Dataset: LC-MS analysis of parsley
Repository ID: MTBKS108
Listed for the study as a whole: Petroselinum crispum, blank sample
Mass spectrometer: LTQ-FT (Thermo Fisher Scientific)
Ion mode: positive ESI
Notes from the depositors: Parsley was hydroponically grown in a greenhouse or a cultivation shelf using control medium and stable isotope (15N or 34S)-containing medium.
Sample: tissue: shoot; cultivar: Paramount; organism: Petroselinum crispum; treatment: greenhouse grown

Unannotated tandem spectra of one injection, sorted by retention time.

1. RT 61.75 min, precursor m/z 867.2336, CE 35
|Peak m/z|abundance|
|---|---|
|347.0207|20|
|355.2642|54|
|463.2745|47|
|494.0234|20|
|502.4082|23|
|534.4230|17|
|619.2253|20|
|633.3199|24|
|651.1339|26|
|686.1767|53|
|704.7200|72|
|705.5843|34|
|756.6590|30|
|783.2401|61|
|812.5441|20|
|822.6572|18|
|823.6354|44|
|848.9971|100|

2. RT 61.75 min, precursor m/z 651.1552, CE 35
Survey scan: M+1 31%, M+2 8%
|Peak m/z|abundance|
|---|---|
|271.0146|100|
|272.0134|96|
|314.2251|2|
|403.1233|2|
|404.2097|3|
|433.1170|5|
|434.1476|9|
|475.0635|3|
|476.1840|3|
|502.3625|2|
|519.0911|27|
|520.1585|89|
|565.0543|2|
|566.0969|10|
|633.6219|6|

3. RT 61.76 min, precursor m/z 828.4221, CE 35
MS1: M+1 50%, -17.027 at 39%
|Peak m/z|abundance|
|---|---|
|321.1764|27|
|325.0338|78|
|440.1423|15|
|454.4048|43|
|486.8273|19|
|562.0453|16|
|562.6821|21|
|589.4919|21|
|614.1458|37|
|615.3920|100|
|616.4801|75|
|617.1639|27|
|682.1296|33|
|699.4704|15|
|779.9376|40|
|784.3409|31|
|793.5485|62|
|810.6209|67|

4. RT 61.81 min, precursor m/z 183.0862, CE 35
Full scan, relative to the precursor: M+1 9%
|Peak m/z|abundance|
|---|---|
|68.9969|4|
|98.9961|3|
|110.9984|3|
|128.9360|11|
|141.9485|5|
|146.9883|62|
|164.9582|100|

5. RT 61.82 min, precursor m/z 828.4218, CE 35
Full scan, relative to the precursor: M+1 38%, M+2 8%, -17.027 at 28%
|Peak m/z|abundance|
|---|---|
|270.9812|39|
|325.3304|32|
|451.8806|15|
|469.0486|27|
|486.8586|33|
|536.2949|12|
|580.2474|15|
|582.4457|18|
|615.3951|68|
|616.3367|20|
|631.0719|27|
|636.6441|19|
|665.3311|16|
|666.1777|13|
|746.5235|15|
|793.0127|100|
|793.6146|43|
|810.2333|29|

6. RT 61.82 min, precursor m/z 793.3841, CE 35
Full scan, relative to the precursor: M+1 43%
|Peak m/z|abundance|
|---|---|
|299.0604|13|
|307.3529|36|
|313.1429|14|
|317.3752|11|
|323.1866|20|
|341.2957|25|
|349.3504|40|
|359.3221|21|
|391.4099|28|
|415.3116|80|
|433.2703|95|
|451.1387|100|
|469.1647|41|
|601.3029|10|
|613.3143|24|
|631.2944|19|
|659.2787|10|
|775.4610|13|

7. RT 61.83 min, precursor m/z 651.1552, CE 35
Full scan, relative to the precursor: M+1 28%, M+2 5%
|Peak m/z|abundance|
|---|---|
|271.1517|100|
|272.0829|97|
|433.0847|4|
|434.1149|6|
|476.2117|4|
|519.1628|32|
|520.1003|89|
|566.1595|9|
|570.6887|3|
|634.2853|3|

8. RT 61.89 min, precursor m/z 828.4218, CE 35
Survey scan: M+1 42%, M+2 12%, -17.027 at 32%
|Peak m/z|abundance|
|---|---|
|325.1403|41|
|433.3619|19|
|463.4044|16|
|469.3270|40|
|610.3905|16|
|615.3265|91|
|616.4292|100|
|631.4398|33|
|666.4729|20|
|680.5541|15|
|707.8698|28|
|747.1274|17|
|781.8808|16|
|792.9410|74|
|793.9811|14|
|794.8002|22|
|810.4200|34|
|811.0794|15|

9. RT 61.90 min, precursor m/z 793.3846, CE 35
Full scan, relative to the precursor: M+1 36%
|Peak m/z|abundance|
|---|---|
|287.2821|10|
|305.2000|10|
|307.3807|35|
|323.2085|26|
|341.2758|27|
|349.3701|14|
|359.2586|20|
|415.3613|79|
|433.2243|84|
|451.3229|100|
|469.3131|25|
|519.1107|13|
|599.1304|28|
|613.0666|17|
|631.1128|39|
|701.3415|14|
|749.2529|13|
|775.4789|30|

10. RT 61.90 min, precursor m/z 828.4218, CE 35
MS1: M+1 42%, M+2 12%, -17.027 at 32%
|Peak m/z|abundance|
|---|---|
|271.0039|17|
|300.9944|100|
|419.1336|19|
|477.9665|38|
|509.3325|16|
|543.2951|17|
|565.2896|22|
|605.1321|19|
|629.4620|16|
|653.5723|16|
|675.5740|17|
|693.1269|20|
|694.8428|32|
|697.1353|30|
|700.4277|21|
|735.3940|21|
|794.1261|17|
|811.1914|19|

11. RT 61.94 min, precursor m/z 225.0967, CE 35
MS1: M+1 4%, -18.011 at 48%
|Peak m/z|abundance|
|---|---|
|105.0925|6|
|123.1115|3|
|147.0799|5|
|150.9546|3|
|161.2071|2|
|163.0398|4|
|165.0373|7|
|166.9554|4|
|179.0078|7|
|183.0333|9|
|183.9951|27|
|189.1558|10|
|193.0887|3|
|197.0722|19|
|206.9774|100|
|208.1535|20|
|209.0672|40|
|210.8826|3|

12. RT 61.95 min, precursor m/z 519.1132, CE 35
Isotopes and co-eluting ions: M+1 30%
|Peak m/z|abundance|
|---|---|
|271.0406|100|
|433.0638|24|
|475.1273|4|
|501.1261|3|

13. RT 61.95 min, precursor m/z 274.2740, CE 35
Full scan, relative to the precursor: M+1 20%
|Peak m/z|abundance|
|---|---|
|212.2037|100|

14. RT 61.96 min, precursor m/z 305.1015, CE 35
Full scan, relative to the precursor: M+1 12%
|Peak m/z|abundance|
|---|---|
|203.0060|100|

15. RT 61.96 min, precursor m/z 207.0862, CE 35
|Peak m/z|abundance|
|---|---|
|68.9867|6|
|89.0124|12|
|99.0583|2|
|111.0260|8|
|128.9697|29|
|133.0040|31|
|144.9965|21|
|146.9174|22|
|149.1505|4|
|150.9843|60|
|161.0219|3|
|165.0579|3|
|174.9932|3|
|176.0151|12|
|177.1073|3|
|179.0323|5|
|189.0881|100|
|192.0320|3|

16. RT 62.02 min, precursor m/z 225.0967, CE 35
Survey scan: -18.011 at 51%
|Peak m/z|abundance|
|---|---|
|105.0086|4|
|110.9603|2|
|145.1331|2|
|146.9922|6|
|153.1498|2|
|163.1611|2|
|164.9491|9|
|179.0975|6|
|181.2253|2|
|182.9712|10|
|183.9180|20|
|189.0427|16|
|193.0084|3|
|195.0545|2|
|197.0558|10|
|207.0371|100|
|208.1439|18|
|209.0231|45|

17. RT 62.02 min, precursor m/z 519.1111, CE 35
|Peak m/z|abundance|
|---|---|
|271.1099|100|
|433.0432|21|
|475.1183|4|
|501.2686|3|

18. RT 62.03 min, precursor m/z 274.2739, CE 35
|Peak m/z|abundance|
|---|---|
|212.2398|100|

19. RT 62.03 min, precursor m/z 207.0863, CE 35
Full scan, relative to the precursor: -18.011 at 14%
|Peak m/z|abundance|
|---|---|
|68.9567|3|
|82.9589|3|
|88.9710|8|
|111.0094|9|
|128.9497|26|
|133.0372|25|
|144.9830|17|
|146.9090|23|
|148.9764|3|
|151.0596|50|
|161.0464|4|
|171.0271|2|
|176.0555|11|
|177.0804|3|
|179.1015|6|
|189.0300|100|
|191.0979|4|
|191.9473|3|

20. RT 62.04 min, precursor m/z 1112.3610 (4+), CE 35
|Peak m/z|abundance|
|---|---|
|535.2219|2|
|591.6680|4|
|639.5782|2|
|648.2025|10|
|695.7424|3|
|696.6884|4|
|705.0278|26|
|737.3089|2|
|859.6239|4|
|1012.8094|19|
|1364.1289|12|
|1408.8116|6|
|1518.0236|3|
|1518.7313|100|
|1575.0807|5|

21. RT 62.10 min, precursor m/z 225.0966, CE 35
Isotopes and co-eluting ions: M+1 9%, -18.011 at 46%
|Peak m/z|abundance|
|---|---|
|137.1237|4|
|146.9627|10|
|160.9205|3|
|163.1654|5|
|165.1816|7|
|167.1655|3|
|179.1700|12|
|181.2092|4|
|182.9565|12|
|183.9333|26|
|189.1252|24|
|193.1190|3|
|196.9435|8|
|207.0347|100|
|208.0674|13|
|209.0577|46|
|211.0499|3|
|219.9063|2|

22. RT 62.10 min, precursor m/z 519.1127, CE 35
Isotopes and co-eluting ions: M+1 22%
|Peak m/z|abundance|
|---|---|
|271.0180|100|
|433.1710|21|
|475.1164|4|
|500.9933|3|

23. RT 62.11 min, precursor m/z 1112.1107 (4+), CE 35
|Peak m/z|abundance|
|---|---|
|535.3269|3|
|591.6985|4|
|639.5398|4|
|648.2725|10|
|690.9022|3|
|696.1813|6|
|704.8760|25|
|753.5280|4|
|859.5712|5|
|1012.5269|17|
|1050.3173|5|
|1363.6700|7|
|1364.3538|5|
|1408.3461|4|
|1409.4816|4|
|1486.0886|5|
|1518.5092|100|
|1574.6864|3|

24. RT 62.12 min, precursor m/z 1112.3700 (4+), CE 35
|Peak m/z|abundance|
|---|---|
|583.2811|3|
|591.9175|5|
|639.7969|2|
|648.3531|15|
|696.6300|4|
|705.0369|31|
|737.1375|4|
|859.6199|6|
|1012.6881|18|
|1050.4056|5|
|1363.9948|12|
|1408.7458|7|
|1409.8492|4|
|1486.4696|3|
|1517.9674|2|
|1518.5795|100|
|1519.4441|18|
|1575.0692|4|

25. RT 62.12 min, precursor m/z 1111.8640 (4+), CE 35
|Peak m/z|abundance|
|---|---|
|442.4082|4|
|592.0705|4|
|648.2770|7|
|695.8179|6|
|704.8969|47|
|809.8495|4|
|859.3534|8|
|1012.5015|12|
|1050.4563|7|
|1067.6104|5|
|1093.2444|5|
|1295.7640|5|
|1363.5948|19|
|1408.8766|12|
|1486.3789|6|
|1518.2567|100|
|1519.0854|10|
|1574.9849|5|

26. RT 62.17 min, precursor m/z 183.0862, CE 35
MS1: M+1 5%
|Peak m/z|abundance|
|---|---|
|68.8820|4|
|99.0336|3|
|110.9369|3|
|128.9066|10|
|141.9140|5|
|146.9626|59|
|164.9165|100|

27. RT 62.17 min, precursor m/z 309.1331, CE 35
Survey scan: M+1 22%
|Peak m/z|abundance|
|---|---|
|119.0830|4|
|126.9107|2|
|145.0537|2|
|147.0680|2|
|185.0874|2|
|197.1076|2|
|199.0687|7|
|203.1164|32|
|211.1645|2|
|213.0219|100|
|217.0501|7|
|227.1469|5|
|229.1505|6|
|245.0515|6|
|255.0534|4|
|263.0261|7|
|273.1739|6|
|291.2460|6|

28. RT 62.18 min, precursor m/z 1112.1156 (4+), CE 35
|Peak m/z|abundance|
|---|---|
|591.8951|8|
|639.5179|9|
|648.1716|22|
|696.0271|6|
|704.8769|44|
|736.8818|8|
|859.3280|8|
|1012.6614|43|
|1050.3149|9|
|1295.7102|7|
|1363.9882|25|
|1408.7086|16|
|1409.6556|4|
|1486.8456|6|
|1518.2802|100|
|1518.9865|61|
|1520.0144|4|
|1574.8065|8|

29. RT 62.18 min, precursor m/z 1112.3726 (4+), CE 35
|Peak m/z|abundance|
|---|---|
|591.9592|5|
|639.7438|5|
|648.4166|20|
|695.8384|5|
|705.0646|32|
|859.5649|4|
|1012.7710|22|
|1050.4977|5|
|1295.6074|4|
|1363.6990|7|
|1364.3427|5|
|1408.7059|7|
|1409.8269|3|
|1413.4973|3|
|1518.0446|12|
|1518.7697|100|
|1574.8693|4|
|1575.8612|3|

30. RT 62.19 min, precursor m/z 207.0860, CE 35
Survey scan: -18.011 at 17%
|Peak m/z|abundance|
|---|---|
|68.9752|7|
|89.0006|12|
|110.8581|9|
|122.9382|3|
|128.9228|24|
|133.0331|26|
|145.0499|17|
|146.9505|22|
|149.0845|3|
|150.9710|54|
|161.0070|3|
|165.0867|3|
|175.1816|3|
|176.0780|10|
|176.9704|4|
|179.0270|4|
|189.0072|100|
|190.9874|3|

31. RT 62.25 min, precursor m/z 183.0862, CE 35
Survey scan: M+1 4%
|Peak m/z|abundance|
|---|---|
|68.9722|3|
|98.9185|3|
|111.0464|3|
|128.9969|10|
|141.9543|5|
|146.9551|60|
|164.9559|100|

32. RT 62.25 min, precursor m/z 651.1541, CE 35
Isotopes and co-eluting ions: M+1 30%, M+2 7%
|Peak m/z|abundance|
|---|---|
|271.0701|100|
|433.1481|5|
|475.0265|4|
|519.1270|64|
|565.0484|5|
|633.2474|2|

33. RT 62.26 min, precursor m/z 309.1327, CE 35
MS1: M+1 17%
|Peak m/z|abundance|
|---|---|
|118.9910|4|
|145.0196|2|
|147.0068|2|
|185.1265|2|
|197.1324|3|
|199.1028|6|
|201.0620|2|
|203.0263|33|
|211.2230|2|
|213.0244|100|
|217.1183|6|
|227.0730|5|
|229.1238|6|
|245.0106|7|
|255.0549|3|
|263.1167|6|
|273.2042|5|
|291.1025|7|

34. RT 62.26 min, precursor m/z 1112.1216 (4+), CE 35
|Peak m/z|abundance|
|---|---|
|519.1876|2|
|583.1849|2|
|591.7163|4|
|648.2577|16|
|696.0695|4|
|705.0817|24|
|859.4637|3|
|860.1573|2|
|1012.6919|13|
|1050.4989|6|
|1223.2036|3|
|1234.5652|3|
|1295.3521|3|
|1363.8751|9|
|1408.6154|5|
|1413.6652|3|
|1518.5524|100|
|1575.0475|4|

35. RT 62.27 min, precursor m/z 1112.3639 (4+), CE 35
|Peak m/z|abundance|
|---|---|
|535.2563|4|
|583.1941|4|
|591.9451|9|
|639.4307|4|
|648.3281|12|
|649.0708|5|
|696.1418|7|
|704.7820|41|
|705.5335|8|
|737.1615|4|
|859.3644|4|
|1012.7614|23|
|1363.9542|22|
|1408.6582|12|
|1409.8153|6|
|1518.3331|90|
|1518.9607|100|
|1575.1429|12|

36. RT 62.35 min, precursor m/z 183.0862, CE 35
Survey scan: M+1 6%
|Peak m/z|abundance|
|---|---|
|68.9531|4|
|98.9911|3|
|111.0340|3|
|129.0259|12|
|141.8911|5|
|147.0303|63|
|164.9862|100|

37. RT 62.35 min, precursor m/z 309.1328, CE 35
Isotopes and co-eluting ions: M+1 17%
|Peak m/z|abundance|
|---|---|
|119.0588|4|
|146.9831|3|
|171.0720|2|
|185.1053|4|
|197.1354|3|
|199.0349|7|
|201.1120|2|
|203.0745|34|
|211.1674|3|
|213.0236|100|
|217.1312|8|
|227.1355|5|
|229.1324|8|
|245.0502|6|
|255.0546|2|
|263.2448|7|
|273.1099|7|
|291.1354|6|

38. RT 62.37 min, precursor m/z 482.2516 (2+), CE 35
|Peak m/z|abundance|
|---|---|
|261.5795|6|
|310.1865|3|
|314.1631|3|
|392.3456|9|
|401.1977|100|
|402.3412|5|
|405.2075|4|
|422.3528|6|
|424.5424|4|
|438.3433|4|
|446.7102|4|
|455.1311|8|
|464.3558|24|
|465.5980|5|
|473.3331|7|
|541.3190|26|
|655.4337|3|
|801.4033|56|

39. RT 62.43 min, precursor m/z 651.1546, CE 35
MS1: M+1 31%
|Peak m/z|abundance|
|---|---|
|271.0660|100|
|403.2424|2|
|433.1434|5|
|475.2363|3|
|519.1052|63|
|565.1725|5|

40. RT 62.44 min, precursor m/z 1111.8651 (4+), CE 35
|Peak m/z|abundance|
|---|---|
|477.7191|5|
|592.2755|3|
|648.2949|17|
|695.9626|4|
|704.8375|36|
|737.0897|6|
|859.2905|6|
|909.6130|4|
|1012.7452|15|
|1035.4792|3|
|1069.4817|3|
|1363.7368|9|
|1408.8304|9|
|1518.2415|100|
|1519.2325|4|
|1519.9240|4|
|1521.8363|4|
|1574.9940|7|

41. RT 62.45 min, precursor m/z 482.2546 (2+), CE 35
|Peak m/z|abundance|
|---|---|
|145.1671|16|
|243.3704|22|
|262.1261|24|
|356.8414|15|
|366.2877|19|
|388.3315|12|
|401.1842|100|
|421.1146|12|
|424.3383|23|
|438.1351|24|
|447.0933|12|
|450.3319|12|
|464.2669|95|
|473.3380|66|
|541.2365|21|
|693.6298|11|
|801.4224|83|
|876.8316|15|

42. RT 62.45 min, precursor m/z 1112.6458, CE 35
|Peak m/z|abundance|
|---|---|
|592.2579|5|
|648.4248|20|
|675.4051|8|
|696.0065|12|
|696.7634|4|
|701.5153|4|
|705.0267|59|
|706.0824|5|
|753.8758|4|
|810.1478|4|
|821.4115|87|
|859.3646|7|
|875.5005|8|
|932.4424|10|
|950.3074|100|
|983.3176|43|
|1012.8844|25|
|1037.4495|4|

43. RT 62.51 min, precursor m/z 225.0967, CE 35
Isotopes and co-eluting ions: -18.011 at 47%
|Peak m/z|abundance|
|---|---|
|104.8819|5|
|108.9600|3|
|115.0843|3|
|121.0326|3|
|123.0705|4|
|147.0469|9|
|165.1037|5|
|167.0712|4|
|179.0861|8|
|181.1031|4|
|182.9942|9|
|183.8656|26|
|189.0996|12|
|195.1084|2|
|196.9880|3|
|207.0059|100|
|209.0968|25|
|210.9651|3|

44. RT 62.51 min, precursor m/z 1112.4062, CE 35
|Peak m/z|abundance|
|---|---|
|591.7433|4|
|639.4053|5|
|643.3777|3|
|648.3582|17|
|675.3543|11|
|696.0405|8|
|705.0216|39|
|705.9138|5|
|821.3359|100|
|859.5789|9|
|863.2288|4|
|875.4503|7|
|932.3677|16|
|949.8649|8|
|950.4850|96|
|983.3035|47|
|1012.7947|17|
|1037.4072|6|

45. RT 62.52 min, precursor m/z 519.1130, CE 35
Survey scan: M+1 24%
|Peak m/z|abundance|
|---|---|
|271.0777|100|
|433.0286|23|
|475.1488|5|
|501.1078|3|

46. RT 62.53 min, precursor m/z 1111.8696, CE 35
|Peak m/z|abundance|
|---|---|
|448.0013|8|
|535.2600|21|
|556.3729|7|
|591.7953|17|
|612.7634|11|
|639.3688|7|
|648.0517|39|
|695.9764|33|
|704.8899|100|
|713.4314|9|
|859.4052|10|
|935.3015|9|
|941.5718|12|
|1012.5090|50|
|1013.2075|14|
|1050.2126|20|
|1052.3149|12|
|1095.7651|12|

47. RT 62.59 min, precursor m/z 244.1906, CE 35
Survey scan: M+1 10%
|Peak m/z|abundance|
|---|---|
|226.1078|100|

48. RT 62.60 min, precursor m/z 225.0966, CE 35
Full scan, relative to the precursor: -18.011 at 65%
|Peak m/z|abundance|
|---|---|
|104.9792|3|
|108.9933|5|
|133.1162|3|
|147.0572|9|
|148.9865|3|
|157.0850|2|
|161.0911|3|
|163.0535|2|
|165.1403|8|
|179.0130|12|
|180.9162|4|
|183.0281|10|
|183.9854|29|
|189.1223|20|
|197.2112|8|
|206.9941|100|
|209.1208|27|
|211.0880|3|

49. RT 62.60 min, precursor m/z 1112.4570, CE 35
|Peak m/z|abundance|
|---|---|
|591.8982|7|
|648.3276|10|
|649.0302|4|
|675.4429|12|
|696.0434|3|
|701.4374|3|
|704.9576|35|
|803.2824|3|
|821.3361|97|
|859.4163|5|
|875.5519|5|
|932.4401|9|
|950.3579|100|
|983.3588|45|
|1012.7910|26|
|1037.4285|5|
|1050.6494|4|
|1094.4429|3|

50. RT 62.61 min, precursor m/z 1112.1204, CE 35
|Peak m/z|abundance|
|---|---|
|582.7662|7|
|591.7811|22|
|604.0927|6|
|648.3986|65|
|675.4567|7|
|696.0997|19|
|704.7675|85|
|705.4014|26|
|707.2036|7|
|821.2853|63|
|859.5729|16|
|932.5649|8|
|950.4175|71|
|983.3972|41|
|1012.6560|100|
|1013.4070|9|
|1037.4557|6|
|1050.4886|6|

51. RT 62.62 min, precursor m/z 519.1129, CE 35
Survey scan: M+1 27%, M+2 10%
|Peak m/z|abundance|
|---|---|
|271.0620|100|
|433.1268|21|
|475.1489|3|
|501.1002|4|

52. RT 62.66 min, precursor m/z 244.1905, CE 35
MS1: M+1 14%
|Peak m/z|abundance|
|---|---|
|226.1469|100|

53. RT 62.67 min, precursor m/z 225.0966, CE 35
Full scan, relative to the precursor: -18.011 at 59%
|Peak m/z|abundance|
|---|---|
|104.9774|3|
|122.9842|4|
|140.9975|3|
|147.0030|4|
|161.0649|4|
|162.9597|3|
|164.9477|13|
|166.1035|2|
|179.0097|7|
|180.9459|3|
|183.0458|9|
|183.8945|23|
|189.0754|17|
|195.1432|5|
|196.8954|8|
|207.0397|100|
|208.2482|16|
|209.1316|37|

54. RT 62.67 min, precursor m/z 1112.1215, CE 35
|Peak m/z|abundance|
|---|---|
|569.0137|5|
|591.8947|6|
|639.5814|21|
|648.4791|58|
|695.9568|17|
|704.8762|100|
|705.5049|15|
|809.9708|7|
|821.3000|25|
|859.5657|6|
|875.5806|5|
|950.2582|30|
|983.2412|12|
|988.5479|5|
|1012.6770|44|
|1050.4495|12|
|1067.5986|6|
|1069.3420|7|

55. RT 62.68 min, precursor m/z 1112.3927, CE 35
|Peak m/z|abundance|
|---|---|
|591.9133|7|
|639.2490|6|
|648.2894|27|
|648.9907|11|
|675.2979|11|
|696.0881|10|
|705.0566|64|
|821.3511|91|
|859.4255|10|
|860.1707|7|
|875.3969|7|
|932.4874|12|
|949.8948|9|
|950.5201|100|
|983.3356|54|
|1012.8679|60|
|1037.4572|9|
|1050.4777|9|

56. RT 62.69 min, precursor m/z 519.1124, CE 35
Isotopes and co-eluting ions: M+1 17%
|Peak m/z|abundance|
|---|---|
|271.0255|100|
|433.0226|21|
|475.1403|5|
|501.0787|4|

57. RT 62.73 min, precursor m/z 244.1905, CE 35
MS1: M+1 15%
|Peak m/z|abundance|
|---|---|
|226.1579|100|

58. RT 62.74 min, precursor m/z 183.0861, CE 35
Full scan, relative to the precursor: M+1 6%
|Peak m/z|abundance|
|---|---|
|68.8847|4|
|99.0005|3|
|110.9041|4|
|128.9391|12|
|141.8239|6|
|146.9506|64|
|165.0187|100|

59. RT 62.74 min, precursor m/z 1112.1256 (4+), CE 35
|Peak m/z|abundance|
|---|---|
|591.8518|5|
|639.5525|4|
|648.2953|6|
|695.9469|4|
|696.6100|2|
|704.8973|18|
|705.5178|5|
|803.3809|2|
|821.3981|3|
|859.6326|10|
|942.7758|2|
|950.1077|3|
|1012.6816|21|
|1069.5558|3|
|1363.7073|10|
|1408.7743|7|
|1518.6381|100|
|1575.4731|4|

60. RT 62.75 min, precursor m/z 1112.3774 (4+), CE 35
|Peak m/z|abundance|
|---|---|
|591.9106|5|
|639.4675|3|
|648.4421|16|
|675.4788|4|
|695.9983|7|
|704.8489|26|
|705.4492|9|
|821.4055|16|
|859.3062|3|
|950.4277|21|
|983.3430|7|
|1012.8384|15|
|1050.4323|3|
|1363.9519|6|
|1408.6429|8|
|1518.5834|100|
|1519.3331|27|
|1575.3090|8|

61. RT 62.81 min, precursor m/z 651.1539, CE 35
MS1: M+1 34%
|Peak m/z|abundance|
|---|---|
|271.0337|100|
|433.0818|5|
|475.1853|3|
|519.1121|61|
|565.0726|4|

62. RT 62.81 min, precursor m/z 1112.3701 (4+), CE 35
|Peak m/z|abundance|
|---|---|
|591.9459|9|
|639.6407|7|
|648.4266|18|
|695.8344|5|
|704.9389|36|
|821.3236|9|
|859.6465|6|
|950.4100|11|
|983.4104|4|
|1012.8232|22|
|1050.5897|7|
|1182.5676|3|
|1363.8828|16|
|1408.6041|12|
|1486.2975|5|
|1518.2169|70|
|1518.9557|100|
|1575.2172|7|

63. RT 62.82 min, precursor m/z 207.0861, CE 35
|Peak m/z|abundance|
|---|---|
|68.9628|5|
|82.9260|4|
|88.9969|11|
|100.9707|3|
|111.0256|11|
|128.8741|28|
|133.0513|22|
|145.0949|19|
|146.9484|23|
|149.0527|4|
|151.1139|58|
|162.8982|3|
|164.9741|3|
|176.0775|12|
|179.0473|6|
|189.0265|100|
|191.0744|2|
|192.0726|3|

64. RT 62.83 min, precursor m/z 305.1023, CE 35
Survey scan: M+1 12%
|Peak m/z|abundance|
|---|---|
|203.0391|100|

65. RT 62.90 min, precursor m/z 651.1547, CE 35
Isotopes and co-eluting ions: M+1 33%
|Peak m/z|abundance|
|---|---|
|271.0721|100|
|403.1826|2|
|433.0372|5|
|475.2094|3|
|519.0421|64|
|565.0300|5|

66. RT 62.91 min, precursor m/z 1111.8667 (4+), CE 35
|Peak m/z|abundance|
|---|---|
|591.9295|3|
|592.6093|4|
|625.7844|3|
|639.3505|8|
|648.4406|16|
|704.7925|32|
|850.6317|3|
|859.5231|10|
|1012.6233|19|
|1035.6399|3|
|1050.1321|3|
|1295.7126|4|
|1363.7705|17|
|1408.9219|13|
|1509.8748|3|
|1518.3341|100|
|1519.1115|19|
|1574.7084|10|

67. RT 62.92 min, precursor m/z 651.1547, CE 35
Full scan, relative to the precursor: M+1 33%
|Peak m/z|abundance|
|---|---|
|270.9890|94|
|272.0559|98|
|313.2873|3|
|404.2081|3|
|433.1928|3|
|434.1622|5|
|519.0746|27|
|520.1386|100|
|564.9468|3|
|566.0886|6|
|634.2236|2|

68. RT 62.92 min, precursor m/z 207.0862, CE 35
|Peak m/z|abundance|
|---|---|
|68.9251|7|
|82.9850|3|
|89.0510|13|
|110.9056|7|
|128.8546|32|
|133.0589|33|
|137.0257|4|
|144.9368|22|
|146.9115|25|
|150.9487|67|
|161.1630|3|
|165.0924|4|
|174.9971|3|
|175.9972|12|
|177.0234|5|
|179.0347|6|
|189.0594|100|
|191.0293|3|

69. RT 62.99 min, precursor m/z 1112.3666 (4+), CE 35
|Peak m/z|abundance|
|---|---|
|592.0894|3|
|639.5420|2|
|648.3447|11|
|696.1973|5|
|704.8374|22|
|705.5524|6|
|859.4716|3|
|950.3369|4|
|1012.7439|15|
|1013.4751|3|
|1050.4294|5|
|1363.9895|12|
|1408.6398|6|
|1409.7819|3|
|1413.4949|2|
|1518.5983|100|
|1519.5054|11|
|1574.8477|4|

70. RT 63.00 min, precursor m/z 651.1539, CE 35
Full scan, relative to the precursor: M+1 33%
|Peak m/z|abundance|
|---|---|
|271.0391|100|
|272.0722|85|
|403.2985|3|
|433.1257|5|
|434.1197|6|
|476.2200|3|
|489.7733|3|
|519.1199|35|
|520.1032|78|
|565.1801|3|
|566.0706|8|
|633.3284|3|
|634.2403|4|

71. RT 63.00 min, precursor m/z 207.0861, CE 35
|Peak m/z|abundance|
|---|---|
|68.9301|6|
|82.9349|5|
|88.9698|11|
|111.0039|10|
|128.8746|30|
|133.0481|33|
|137.0290|4|
|145.0709|19|
|146.8770|26|
|149.0631|5|
|150.9465|56|
|161.0196|5|
|165.2046|4|
|176.1033|9|
|177.1154|4|
|179.0336|5|
|189.0427|100|
|191.0240|2|

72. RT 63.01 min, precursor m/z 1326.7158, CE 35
|Peak m/z|abundance|
|---|---|
|606.0895|33|
|624.0873|38|
|707.4290|18|
|742.9598|23|
|771.1346|100|
|1026.2938|26|
|1036.1095|71|
|1118.6523|24|
|1167.3706|46|
|1168.3517|19|
|1186.5830|20|
|1201.8297|36|
|1214.4463|22|
|1215.1530|44|
|1220.4407|47|
|1238.7417|28|
|1247.4338|19|
|1266.3079|33|

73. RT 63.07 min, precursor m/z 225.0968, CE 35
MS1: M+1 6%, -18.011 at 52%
|Peak m/z|abundance|
|---|---|
|104.9012|10|
|136.9068|3|
|147.0095|9|
|150.9711|3|
|165.0142|11|
|167.0197|5|
|178.9449|8|
|181.0598|3|
|182.8387|4|
|183.9578|31|
|189.1391|14|
|193.0402|4|
|197.1479|11|
|206.9256|100|
|208.0705|12|
|209.0745|25|
|210.9631|2|

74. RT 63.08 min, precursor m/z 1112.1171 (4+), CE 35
|Peak m/z|abundance|
|---|---|
|591.8868|5|
|639.3051|3|
|648.3040|10|
|648.9097|2|
|695.8007|2|
|704.8398|22|
|705.4721|6|
|859.3309|2|
|1012.6340|19|
|1050.3230|7|
|1295.6672|5|
|1363.9950|5|
|1408.6527|8|
|1409.6587|6|
|1518.4983|100|
|1519.4208|5|
|1575.1210|6|
|1631.4291|4|
